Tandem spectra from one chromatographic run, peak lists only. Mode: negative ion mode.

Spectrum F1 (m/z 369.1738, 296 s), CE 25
{"peaks": [[369.174, 10000], [354.151, 350], [301.225, 997], [228.999, 345], [174.955, 529], [164.927, 1271], [116.928, 1934], [99.924, 670]]}

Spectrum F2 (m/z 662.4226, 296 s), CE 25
{"peaks": [[468.919, 360], [407.189, 662], [381.174, 10000], [355.156, 1098], [333.115, 327], [301.245, 616], [301.209, 789], [294.727, 364], [183.195, 392], [116.927, 1305], [99.925, 367]]}

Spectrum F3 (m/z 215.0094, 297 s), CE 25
{"peaks": [[215.128, 107], [215.058, 85], [215.048, 54], [215.009, 10000], [214.961, 57]]}

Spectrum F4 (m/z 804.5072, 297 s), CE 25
{"peaks": [[736.519, 10000]]}

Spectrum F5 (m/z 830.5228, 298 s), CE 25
{"peaks": [[830.520, 334], [784.382, 345], [762.535, 10000], [301.219, 320], [283.264, 348], [279.233, 515]]}

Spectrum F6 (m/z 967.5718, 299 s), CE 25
{"peaks": [[891.831, 439], [763.544, 1093], [709.433, 1929], [659.937, 364], [655.421, 10000], [488.788, 376], [437.255, 1036], [347.224, 403], [301.230, 1619], [277.179, 798], [264.903, 384], [221.154, 1083]]}

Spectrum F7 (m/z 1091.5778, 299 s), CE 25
{"peaks": [[886.589, 307], [824.547, 311], [752.641, 301], [301.232, 508], [301.199, 346], [158.975, 6948], [115.920, 10000], [100.933, 602], [99.925, 428]]}

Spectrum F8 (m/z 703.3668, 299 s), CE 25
{"peaks": [[301.227, 474], [229.255, 400], [158.975, 9839], [115.920, 10000], [100.933, 1052]]}

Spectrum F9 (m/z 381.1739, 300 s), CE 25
{"peaks": [[381.174, 10000], [377.141, 82], [369.174, 354], [351.164, 107], [337.184, 235], [116.927, 2080], [115.920, 561], [100.932, 81], [99.925, 858]]}

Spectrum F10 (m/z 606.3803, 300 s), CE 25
{"peaks": [[550.200, 5347], [487.375, 5625], [301.232, 7881], [227.829, 10000], [227.807, 6660], [158.129, 6006], [110.941, 6216], [95.089, 5093]]}

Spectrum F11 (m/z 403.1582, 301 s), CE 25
{"peaks": [[403.159, 10000], [275.342, 846], [198.923, 1371], [154.932, 1068], [116.927, 2234], [116.899, 820], [115.920, 4277], [99.925, 7104]]}

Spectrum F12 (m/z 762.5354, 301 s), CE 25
{"peaks": [[762.534, 10000], [301.222, 60], [190.628, 125], [84.725, 360]]}

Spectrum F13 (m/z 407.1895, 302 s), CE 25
{"peaks": [[407.189, 10000], [403.156, 167], [389.178, 176], [380.467, 149], [363.200, 331], [127.956, 208], [116.927, 2025], [115.920, 1187], [100.933, 171], [99.925, 1113]]}

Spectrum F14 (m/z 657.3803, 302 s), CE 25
{"peaks": [[112.985, 10000]]}

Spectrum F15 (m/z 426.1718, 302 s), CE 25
{"peaks": [[381.173, 10000], [369.172, 775], [301.230, 1393], [227.905, 1455], [164.069, 784], [144.922, 2285], [116.928, 1678], [115.919, 6030], [99.925, 6509]]}

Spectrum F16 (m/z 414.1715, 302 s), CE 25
{"peaks": [[369.173, 10000], [337.071, 925], [301.222, 3364], [144.923, 2512], [116.927, 842], [115.920, 5024], [99.925, 5332], [75.903, 825]]}

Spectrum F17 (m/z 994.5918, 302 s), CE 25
{"peaks": [[802.949, 3789], [571.158, 3953], [543.064, 3560], [525.639, 3984], [320.896, 3894], [301.246, 4312], [301.211, 10000], [100.056, 3674]]}

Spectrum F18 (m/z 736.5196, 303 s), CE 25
{"peaks": [[736.519, 10000], [184.144, 53], [184.124, 112]]}

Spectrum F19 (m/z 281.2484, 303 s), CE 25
{"peaks": [[281.248, 10000], [281.175, 144]]}

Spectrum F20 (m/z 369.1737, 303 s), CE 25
{"peaks": [[369.173, 10000], [357.175, 368], [339.164, 149], [325.185, 236], [174.955, 69], [164.926, 97], [117.935, 65], [116.927, 2158], [115.920, 519], [100.932, 79], [99.925, 550]]}

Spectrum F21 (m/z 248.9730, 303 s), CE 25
{"peaks": [[248.973, 10000], [180.911, 61], [154.973, 69], [112.985, 704]]}

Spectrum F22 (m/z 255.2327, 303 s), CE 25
{"peaks": [[255.233, 10000], [186.929, 231]]}

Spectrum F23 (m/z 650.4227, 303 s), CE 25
{"peaks": [[381.173, 9390], [369.173, 10000], [358.420, 510], [301.232, 963], [242.944, 1333], [174.955, 863], [168.051, 575], [161.932, 482], [144.903, 457], [116.928, 2135]]}

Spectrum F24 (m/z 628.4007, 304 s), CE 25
{"peaks": [[557.103, 6138], [537.859, 6362], [397.660, 6191], [361.911, 5947], [277.123, 10000], [270.834, 6514], [84.008, 7017]]}

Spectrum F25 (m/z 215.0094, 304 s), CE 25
{"peaks": [[215.127, 95], [215.059, 89], [215.009, 10000], [214.971, 55]]}

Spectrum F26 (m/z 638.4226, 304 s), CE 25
{"peaks": [[556.381, 2925], [440.691, 1355], [413.439, 1394], [369.173, 10000], [321.144, 1517], [301.229, 4426], [168.045, 1410], [131.978, 1495], [91.889, 1442]]}

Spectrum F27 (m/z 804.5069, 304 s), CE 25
{"peaks": [[804.502, 522], [764.867, 315], [744.543, 417], [736.519, 10000], [705.911, 392], [687.436, 388], [301.221, 737], [281.249, 458], [144.909, 591], [76.910, 301]]}

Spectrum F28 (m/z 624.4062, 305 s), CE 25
{"peaks": [[369.172, 8970], [355.158, 5659], [301.204, 4871], [301.159, 4175], [255.232, 4287], [146.122, 4136], [144.903, 5020], [117.909, 3997], [94.076, 4163], [78.918, 10000]]}

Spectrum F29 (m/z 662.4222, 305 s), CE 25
{"peaks": [[463.520, 683], [422.235, 631], [420.334, 604], [381.174, 10000], [229.772, 831], [165.876, 630], [151.192, 630], [146.184, 618], [116.928, 1785], [115.920, 872]]}

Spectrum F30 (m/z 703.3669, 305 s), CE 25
{"peaks": [[158.975, 9009], [115.920, 10000], [100.933, 917]]}

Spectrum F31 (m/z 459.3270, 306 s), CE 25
{"peaks": [[459.327, 10000], [427.137, 576], [301.215, 168], [227.024, 254], [185.924, 106], [174.955, 302], [162.892, 108], [144.904, 107], [112.984, 104]]}

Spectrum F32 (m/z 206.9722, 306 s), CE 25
{"peaks": [[206.972, 5049], [168.046, 362], [164.895, 448], [163.111, 499], [162.982, 10000], [139.006, 609], [121.028, 657], [118.992, 1497]]}

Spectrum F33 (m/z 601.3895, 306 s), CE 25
{"peaks": [[354.283, 1036], [303.250, 597], [295.265, 2705], [277.122, 10000], [259.111, 661], [249.074, 642], [217.120, 618], [168.041, 779], [146.081, 847], [130.031, 781]]}

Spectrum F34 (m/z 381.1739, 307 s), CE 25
{"peaks": [[381.174, 10000], [377.143, 90], [369.173, 373], [351.163, 158], [337.185, 215], [301.230, 102], [116.927, 2240], [115.920, 529], [100.932, 107], [100.925, 99], [99.925, 911]]}

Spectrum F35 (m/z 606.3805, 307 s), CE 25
{"peaks": [[606.383, 10000], [565.630, 273], [366.946, 302], [298.262, 261], [278.126, 1378], [277.123, 2249], [229.902, 298], [196.950, 306], [110.935, 240]]}

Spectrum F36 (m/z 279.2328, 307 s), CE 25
{"peaks": [[279.233, 10000], [226.895, 94]]}

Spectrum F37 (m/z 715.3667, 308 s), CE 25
{"peaks": [[549.489, 304], [229.265, 313], [158.975, 9819], [115.920, 10000], [100.933, 1149]]}

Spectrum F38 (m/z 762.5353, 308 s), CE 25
{"peaks": [[762.534, 10000], [190.627, 119], [84.725, 340]]}

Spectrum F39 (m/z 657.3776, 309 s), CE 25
{"peaks": [[301.244, 315], [301.207, 420], [112.985, 10000]]}

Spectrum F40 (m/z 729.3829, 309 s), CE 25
{"peaks": [[158.975, 9927], [115.920, 10000], [100.933, 608]]}

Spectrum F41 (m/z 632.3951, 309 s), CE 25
{"peaks": [[513.758, 7678], [386.173, 9564], [344.798, 7861], [250.950, 7921], [207.070, 10000], [154.996, 7789], [142.006, 7913], [112.985, 8837]]}

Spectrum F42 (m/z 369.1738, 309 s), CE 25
{"peaks": [[369.174, 10000], [357.171, 314], [339.164, 148], [325.185, 220], [164.926, 196], [116.928, 2247], [115.920, 533], [100.933, 93], [99.925, 551]]}

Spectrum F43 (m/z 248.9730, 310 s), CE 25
{"peaks": [[248.973, 10000], [154.973, 61], [112.985, 623]]}

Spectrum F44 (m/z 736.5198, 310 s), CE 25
{"peaks": [[736.519, 10000], [301.235, 51], [229.029, 61], [184.124, 130]]}

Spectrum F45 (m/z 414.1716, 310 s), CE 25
{"peaks": [[369.173, 10000], [301.206, 2769], [230.234, 1226], [226.845, 4038], [199.200, 1265], [144.922, 3931], [144.894, 1630], [115.919, 6382], [99.925, 6719]]}

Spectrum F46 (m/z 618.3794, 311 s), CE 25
{"peaks": [[379.447, 9805], [178.431, 8696], [140.772, 9854], [134.164, 9720], [126.430, 10000], [103.717, 8812]]}

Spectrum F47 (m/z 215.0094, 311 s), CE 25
{"peaks": [[215.127, 108], [215.057, 66], [215.048, 62], [215.009, 10000], [214.960, 66]]}

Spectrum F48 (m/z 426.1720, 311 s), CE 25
{"peaks": [[381.173, 10000], [369.239, 1760], [344.043, 900], [332.755, 1079], [301.216, 2073], [219.769, 1116], [202.966, 1410], [144.923, 3406], [116.928, 2424], [115.920, 9448], [99.925, 7314]]}

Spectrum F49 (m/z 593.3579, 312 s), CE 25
{"peaks": [[317.337, 2742], [301.222, 7197], [288.970, 2981], [279.121, 2502], [277.123, 10000], [255.058, 2456], [126.997, 2612]]}

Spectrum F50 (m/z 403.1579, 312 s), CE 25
{"peaks": [[403.157, 10000], [301.233, 2045], [198.923, 1248], [191.999, 1061], [126.038, 1009], [116.928, 4067], [115.920, 4675], [110.943, 1299], [99.925, 8096]]}

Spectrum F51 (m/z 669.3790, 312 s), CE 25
{"peaks": [[301.225, 726], [255.231, 632], [237.748, 465], [227.794, 474], [168.036, 518], [128.049, 517], [116.153, 445], [115.920, 565], [112.984, 10000]]}

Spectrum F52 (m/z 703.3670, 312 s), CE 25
{"peaks": [[301.243, 402], [301.205, 398], [158.975, 9873], [116.927, 324], [115.920, 10000], [100.932, 1022]]}

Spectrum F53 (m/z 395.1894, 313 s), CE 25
{"peaks": [[395.190, 10000], [391.158, 81], [383.190, 308], [365.180, 157], [351.200, 263], [231.074, 103], [190.927, 125], [174.956, 116], [146.938, 85], [117.935, 114], [116.927, 1986], [115.920, 644], [100.933, 83], [99.925, 738]]}

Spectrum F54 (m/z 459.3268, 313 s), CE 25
{"peaks": [[459.327, 10000], [427.138, 849], [301.214, 226], [227.220, 457], [220.941, 130], [202.131, 139], [174.955, 302], [143.894, 146], [110.940, 193], [110.882, 145]]}

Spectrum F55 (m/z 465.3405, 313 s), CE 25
{"peaks": [[465.346, 10000], [133.064, 187], [96.959, 311], [84.933, 182]]}

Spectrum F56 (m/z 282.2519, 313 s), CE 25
{"peaks": [[282.252, 10000], [149.928, 179], [140.888, 186], [138.101, 185], [115.892, 173]]}

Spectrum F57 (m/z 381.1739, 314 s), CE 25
{"peaks": [[381.174, 10000], [377.141, 89], [369.173, 261], [351.162, 155], [337.183, 211], [283.788, 66], [229.893, 73], [116.927, 1925], [115.920, 560], [100.932, 127], [100.925, 88], [99.925, 880]]}

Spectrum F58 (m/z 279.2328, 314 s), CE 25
{"peaks": [[279.233, 10000], [243.062, 62]]}

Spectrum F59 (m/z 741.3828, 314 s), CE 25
{"peaks": [[301.221, 363], [158.975, 8574], [115.920, 10000], [100.932, 822], [99.925, 318]]}

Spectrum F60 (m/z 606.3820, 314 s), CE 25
{"peaks": [[606.383, 10000], [561.944, 169], [497.605, 169], [307.187, 163], [301.238, 328], [301.205, 205], [278.125, 460], [277.122, 699], [260.972, 180], [220.027, 322]]}

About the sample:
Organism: Mus musculus
Acquired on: Thermo Q Exactive Plus Orbitrap
Method: negative mode, reversed phase C18
Genotype: wild type
Treatment: 24 h fasting, no NAC
Material: liver
Run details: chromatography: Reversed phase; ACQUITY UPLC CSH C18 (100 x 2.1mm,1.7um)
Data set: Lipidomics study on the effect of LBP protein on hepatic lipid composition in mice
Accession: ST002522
